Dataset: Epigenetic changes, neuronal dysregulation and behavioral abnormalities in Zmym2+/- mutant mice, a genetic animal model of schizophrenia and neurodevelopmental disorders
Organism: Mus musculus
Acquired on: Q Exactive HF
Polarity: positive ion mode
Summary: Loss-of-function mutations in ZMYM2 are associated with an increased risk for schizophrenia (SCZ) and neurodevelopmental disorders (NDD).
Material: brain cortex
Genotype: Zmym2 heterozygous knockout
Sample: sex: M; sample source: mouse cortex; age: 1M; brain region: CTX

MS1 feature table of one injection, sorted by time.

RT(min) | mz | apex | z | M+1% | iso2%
6.29 | 125.084 | 2.6e5 | - | - | -
6.29 | 748.527 | 2.6e5 | 1 | 56 | -
6.30 | 147.077 | 1.1e6 | 1 | 6 | -
6.30 | 126.066 | 7.0e5 | 1 | 7 | -
6.30 | 308.091 | 2.6e5 | - | - | -
6.30 | 165.114 | 2.2e6 | - | - | -
6.30 | 244.093 | 1.6e6 | 1 | 14 | -
6.30 | 130.050 | 1.2e6 | 1 | 7 | -
6.30 | 184.074 | 7.7e5 | 1 | 7 | -
6.30 | 269.088 | 7.3e5 | 1 | 14 | -
6.30 | 134.045 | 6.2e5 | - | - | -
6.30 | 284.099 | 5.3e5 | 1 | 15 | -
6.30 | 272.259 | 4.1e5 | 1 | 16 | -
6.30 | 198.098 | 3.9e5 | - | - | -
6.30 | 127.073 | 3.8e5 | - | - | -
6.30 | 176.056 | 3.2e5 | - | - | -
6.30 | 431.141 | 2.7e5 | 1 | 19 | -
6.31 | 268.104 | 2.5e5 | - | - | -
6.31 | 127.026 | 1.6e6 | - | - | -
6.31 | 156.139 | 4.4e5 | - | - | -
6.31 | 114.067 | 8.4e5 | - | - | -
6.31 | 198.038 | 8.0e5 | - | - | -
6.32 | 111.092 | 1.1e6 | - | - | -
6.32 | 125.084 | 2.6e5 | - | - | -
6.32 | 276.171 | 3.7e5 | - | - | -
6.32 | 104.071 | 3.6e5 | - | - | -
6.32 | 265.082 | 3.1e5 | - | - | -
6.33 | 116.107 | 2.2e6 | - | - | -
6.33 | 244.079 | 1.3e6 | 1 | 10 | -
6.33 | 194.093 | 9.6e5 | - | - | -
6.33 | 383.116 | 9.3e5 | 1 | 12 | -
6.33 | 147.077 | 9.1e5 | - | - | -
6.33 | 159.028 | 8.2e5 | - | - | -
6.33 | 187.079 | 2.9e5 | - | - | -
6.34 | 204.056 | 2.3e6 | 1 | 18 | -
6.34 | 219.027 | 1.0e6 | - | - | -
6.34 | 504.307 | 6.9e5 | 1 | 25 | -
6.34 | 221.092 | 6.2e5 | 1 | 12 | -
6.35 | 112.051 | 2.0e6 | - | - | -
6.35 | 111.092 | 1.1e6 | - | - | -
6.35 | 87.055 | 5.8e5 | - | - | -
6.35 | 125.084 | 2.9e5 | - | - | -
6.36 | 480.309 | 2.7e6 | 1 | 25 | -
6.36 | 198.038 | 1.3e6 | - | - | -
6.36 | 159.028 | 9.1e5 | 1 | 6 | -
6.36 | 291.070 | 5.9e5 | 1 | 13 | -
6.36 | 245.075 | 3.7e5 | 1 | 8 | -
6.36 | 365.105 | 3.5e5 | 1 | 15 | -
6.36 | 255.059 | 2.7e5 | - | - | -
6.37 | 87.055 | 5.9e5 | - | - | -
6.37 | 125.084 | 3.1e5 | 1 | 8 | -
6.38 | 97.076 | 4.0e5 | - | - | -
6.38 | 215.093 | 1.0e6 | - | - | -
6.38 | 159.113 | 5.1e5 | - | - | -
6.38 | 265.089 | 2.7e5 | 1 | 11 | -
6.39 | 125.091 | 1.8e6 | - | - | -
6.39 | 148.061 | 9.1e5 | - | - | -
6.39 | 111.092 | 1.4e6 | - | - | -
6.39 | 194.093 | 1.2e6 | - | - | -
6.39 | 97.076 | 4.1e5 | - | - | -
6.39 | 207.124 | 2.6e5 | - | - | -
6.40 | 313.321 | 4.7e5 | 1 | 21 | -
6.40 | 74.097 | 3.3e5 | - | - | -
6.40 | 159.028 | 7.3e5 | - | - | -
6.41 | 454.293 | 3.2e6 | 1 | 23 | 4
6.41 | 196.170 | 9.9e5 | - | - | -
6.42 | 114.067 | 8.6e5 | - | - | -
6.42 | 97.076 | 4.4e5 | - | - | -
6.43 | 87.055 | 7.8e5 | - | - | -
6.43 | 159.113 | 5.9e5 | - | - | -
6.43 | 125.084 | 3.4e5 | - | - | -
6.43 | 194.093 | 1.2e6 | - | - | -
6.43 | 159.028 | 6.2e5 | - | - | -
6.43 | 74.097 | 3.3e5 | - | - | -
6.43 | 118.065 | 2.7e5 | - | - | -
6.43 | 116.107 | 2.9e6 | - | - | -
6.43 | 125.108 | 3.4e5 | 1 | 11 | -
6.44 | 160.076 | 2.7e6 | 1 | 12 | -
6.44 | 177.102 | 1.2e6 | 1 | 11 | -
6.45 | 100.076 | 2.2e6 | - | - | -
6.45 | 154.072 | 5.6e5 | 1 | 7 | -
6.45 | 476.307 | 5.2e5 | 1 | 23 | -
6.45 | 307.044 | 2.8e5 | - | - | -
6.46 | 137.046 | 5.5e5 | - | - | -
6.46 | 97.076 | 4.6e5 | - | - | -
6.46 | 125.108 | 3.8e5 | - | - | -
6.46 | 141.959 | 3.5e5 | - | - | -
6.46 | 104.071 | 3.4e5 | - | - | -
6.46 | 116.107 | 2.9e6 | 1 | 7 | -
6.46 | 198.186 | 1.8e6 | - | - | -
6.46 | 111.092 | 1.5e6 | - | - | -
6.46 | 182.985 | 6.0e5 | 1 | 6 | -
6.46 | 148.004 | 5.5e5 | - | - | -
6.46 | 125.084 | 3.7e5 | - | - | -
6.46 | 196.170 | 1.0e6 | - | - | -
6.46 | 158.027 | 4.1e5 | - | - | -
6.46 | 145.097 | 3.9e5 | - | - | -
6.46 | 118.087 | 3.3e5 | 1 | 6 | -
6.47 | 194.093 | 1.2e6 | - | - | -
6.47 | 125.108 | 3.9e5 | - | - | -
6.47 | 199.108 | 4.4e5 | - | - | -
6.47 | 181.097 | 3.1e5 | - | - | -
6.47 | 247.167 | 2.8e5 | 1 | 17 | -
6.48 | 114.067 | 8.0e5 | - | - | -
6.48 | 97.076 | 4.3e5 | - | - | -
6.48 | 74.097 | 3.9e5 | - | - | -
6.49 | 87.055 | 6.5e5 | - | - | -
6.49 | 146.980 | 1.5e6 | - | - | -
6.50 | 116.107 | 3.2e6 | - | - | -
6.50 | 123.056 | 4.4e5 | - | - | -
6.50 | 100.076 | 2.1e6 | - | - | -
6.50 | 111.092 | 1.5e6 | - | - | -
6.50 | 194.093 | 1.1e6 | 1 | 11 | -
6.50 | 130.050 | 9.6e5 | - | - | -
6.50 | 87.044 | 2.5e5 | - | - | -
6.50 | 151.075 | 4.5e5 | - | - | -
6.51 | 285.290 | 1.4e6 | 1 | 17 | 2
6.51 | 196.170 | 1.0e6 | - | - | -
6.51 | 125.071 | 4.6e5 | - | - | -
6.51 | 148.004 | 3.6e5 | - | - | -
6.51 | 118.065 | 2.7e5 | - | - | -
6.52 | 151.076 | 8.0e5 | 1 | 8 | -
6.52 | 74.097 | 3.6e5 | - | - | -
6.52 | 158.027 | 4.0e5 | 1 | 8 | -
6.52 | 145.097 | 3.6e5 | - | - | -
6.52 | 125.084 | 3.1e5 | 1 | 9 | -
6.53 | 168.102 | 5.8e5 | 1 | 13 | -
6.54 | 100.076 | 2.0e6 | - | - | -
6.54 | 194.093 | 9.3e5 | - | - | -
6.54 | 111.092 | 1.4e6 | - | - | -
6.54 | 230.140 | 2.5e5 | - | - | -
6.55 | 196.170 | 9.4e5 | - | - | -
6.55 | 217.097 | 3.4e5 | - | - | -
6.56 | 97.076 | 4.3e5 | - | - | -
6.56 | 158.027 | 3.4e5 | - | - | -
6.56 | 100.076 | 1.9e6 | - | - | -
6.57 | 198.186 | 1.5e6 | - | - | -
6.57 | 794.606 | 3.6e5 | 1 | 52 | -
6.58 | 790.574 | 8.4e5 | 1 | 50 | 27
6.58 | 100.076 | 1.5e6 | - | - | -
6.59 | 101.071 | 2.9e6 | - | - | -
6.59 | 116.107 | 1.7e6 | - | - | -
6.59 | 137.046 | 9.9e5 | 1 | 6 | -
6.59 | 114.067 | 9.5e5 | - | - | -
6.61 | 766.574 | 6.8e5 | 1 | 44 | -
6.61 | 100.076 | 1.2e6 | - | - | -
6.62 | 101.071 | 1.7e6 | - | - | -
6.62 | 205.097 | 1.2e6 | 1 | 16 | -
6.62 | 89.617 | 3.1e5 | - | - | -
6.63 | 184.074 | 8.2e5 | - | - | -
6.63 | 188.071 | 1.2e6 | - | - | -
6.64 | 87.062 | 3.3e5 | - | - | -
6.64 | 116.107 | 6.7e5 | - | - | -
6.64 | 89.617 | 4.0e5 | - | - | -
6.65 | 205.097 | 2.6e6 | - | - | -
6.65 | 188.071 | 1.2e6 | 1 | 12 | -
6.65 | 184.074 | 9.0e5 | - | - | -
6.65 | 792.589 | 4.8e5 | 1 | 49 | -
6.65 | 115.064 | 2.8e5 | 1 | 5 | -
6.66 | 796.585 | 6.6e5 | 1 | 50 | -
6.66 | 206.101 | 3.4e5 | - | - | -
6.66 | 227.125 | 2.2e6 | 1 | 9 | -
6.67 | 100.076 | 1.2e6 | - | - | -
6.67 | 87.623 | 3.8e5 | - | - | -
6.67 | 448.342 | 3.1e5 | 1 | 32 | -
6.67 | 86.951 | 2.8e6 | - | - | -
6.67 | 87.062 | 1.4e6 | - | - | -
6.67 | 198.185 | 9.6e5 | - | - | -
6.67 | 195.640 | 7.9e5 | 2 | 13 | -
6.67 | 195.643 | 5.6e5 | 2 | 18 | -
6.67 | 195.891 | 3.9e5 | - | - | -
6.67 | 87.174 | 3.6e5 | - | - | -
6.67 | 195.894 | 2.7e5 | - | - | -
6.68 | 86.951 | 1.7e6 | - | - | -
6.68 | 165.114 | 3.0e5 | - | - | -
6.68 | 783.605 | 2.5e5 | - | - | -
6.69 | 780.554 | 1.5e6 | 1 | 48 | -
6.69 | 101.071 | 1.5e6 | - | - | -
6.69 | 768.590 | 1.2e6 | 1 | 45 | 9
6.69 | 87.063 | 7.6e5 | - | - | -
6.69 | 783.614 | 2.8e5 | - | - | -
6.69 | 428.373 | 5.8e5 | 1 | 29 | -
6.69 | 87.174 | 3.9e5 | - | - | -
6.69 | 87.622 | 1.7e6 | - | - | -
6.69 | 87.062 | 1.1e6 | - | - | -
6.69 | 87.399 | 8.8e5 | - | - | -
6.69 | 115.070 | 5.0e5 | - | - | -
6.70 | 100.076 | 1.1e6 | - | - | -
6.70 | 744.591 | 8.7e5 | 1 | 48 | -
6.70 | 87.399 | 5.7e5 | - | - | -
6.70 | 87.510 | 4.6e5 | - | - | -
6.70 | 87.511 | 2.8e5 | - | - | -
6.70 | 87.622 | 2.1e6 | - | - | -
6.70 | 87.734 | 9.9e5 | - | - | -
6.70 | 87.735 | 5.8e5 | - | - | -
6.70 | 197.152 | 5.7e5 | - | - | -
6.70 | 197.155 | 3.7e5 | - | - | -
6.70 | 197.403 | 2.7e5 | - | - | -
6.71 | 84.508 | 1.9e6 | - | - | -
6.71 | 772.584 | 3.8e5 | - | - | -
